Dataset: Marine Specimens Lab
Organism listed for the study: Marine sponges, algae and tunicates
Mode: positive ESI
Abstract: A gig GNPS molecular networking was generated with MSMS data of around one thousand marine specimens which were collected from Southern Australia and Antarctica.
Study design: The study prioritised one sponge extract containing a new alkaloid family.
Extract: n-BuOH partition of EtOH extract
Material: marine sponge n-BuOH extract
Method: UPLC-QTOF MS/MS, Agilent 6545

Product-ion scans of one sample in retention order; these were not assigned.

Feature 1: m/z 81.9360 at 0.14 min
54.032(18) | 55.934(100) | 66.980(7) | 67.950(20) | 68.051(9) | 68.952(48)

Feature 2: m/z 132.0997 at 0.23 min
51.022(2) | 55.028(3) | 56.943(12) | 58.066(100) | 59.072(13) | 60.081(4) | 68.980(7) | 77.037(3) | 89.040(4)

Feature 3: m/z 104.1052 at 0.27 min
58.066(100) | 59.068(19) | 60.080(17)

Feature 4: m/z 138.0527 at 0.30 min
50.993(55) | 52.001(26) | 53.009(59) | 59.922(22) | 60.920(69) | 60.956(46) | 60.978(20) | 61.920(18) | 65.008(29) | 66.002(30) | 78.001(84) | 79.009(100) | 81.994(17) | 87.925(11) | 92.018(18) | 93.021(28) | 94.029(36) | 95.022(18)

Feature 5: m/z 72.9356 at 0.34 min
55.932(100) | 55.954(8) | 62.988(56)

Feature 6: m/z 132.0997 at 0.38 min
52.053(7) | 53.038(10) | 55.960(100) | 56.969(52) | 56.992(23) | 61.040(11) | 62.043(24) | 64.029(13) | 65.045(24) | 65.061(8) | 68.056(11) | 71.962(12) | 72.973(71) | 77.073(28) | 78.078(11) | 92.069(20) | 100.967(9) | 119.090(29)

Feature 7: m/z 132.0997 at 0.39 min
51.017(22) | 54.932(5) | 55.025(11) | 55.928(52) | 56.935(22) | 58.059(100) | 59.066(10) | 62.010(8) | 63.990(10) | 65.006(12) | 67.023(10) | 72.929(36) | 77.030(17) | 79.010(10) | 79.046(7) | 87.895(13) | 92.014(45) | 119.022(11)

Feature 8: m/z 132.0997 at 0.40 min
51.016(10) | 55.024(7) | 55.927(54) | 56.935(16) | 58.058(100) | 59.064(6) | 61.004(7) | 62.009(6) | 63.990(8) | 65.008(12) | 65.030(6) | 69.963(5) | 72.929(34) | 76.013(7) | 91.042(7) | 92.012(7) | 106.053(5) | 117.048(6)

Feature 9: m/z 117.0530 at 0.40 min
51.016(14) | 55.928(38) | 56.042(4) | 56.934(8) | 56.959(4) | 57.025(3) | 58.058(100) | 60.074(2) | 62.007(6) | 65.007(3) | 66.014(2) | 67.021(6) | 71.931(5) | 72.928(19) | 74.911(3) | 86.959(5) | 90.893(10) | 91.040(3)

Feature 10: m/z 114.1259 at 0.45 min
54.993(19) | 55.075(16) | 55.980(100) | 56.982(18) | 57.009(22) | 57.078(28) | 57.983(8) | 59.980(26) | 60.977(24) | 64.069(19) | 68.099(20) | 72.093(11) | 72.985(50) | 89.090(30)

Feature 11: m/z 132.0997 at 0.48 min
53.984(22) | 55.981(80) | 56.989(63) | 57.980(15) | 61.058(11) | 64.044(36) | 65.085(15) | 71.978(6) | 72.987(100) | 77.088(13) | 78.098(15) | 79.106(17) | 80.106(22) | 87.962(8) | 90.959(11) | 101.977(7) | 118.108(12) | 118.124(10)

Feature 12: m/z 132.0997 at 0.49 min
51.039(3) | 52.043(3) | 53.057(4) | 53.956(5) | 55.039(2) | 55.952(28) | 56.959(10) | 56.984(5) | 58.083(100) | 59.089(11) | 64.016(5) | 71.947(6) | 72.956(14) | 73.045(6) | 77.058(16) | 79.042(2) | 79.072(5) | 117.066(2)
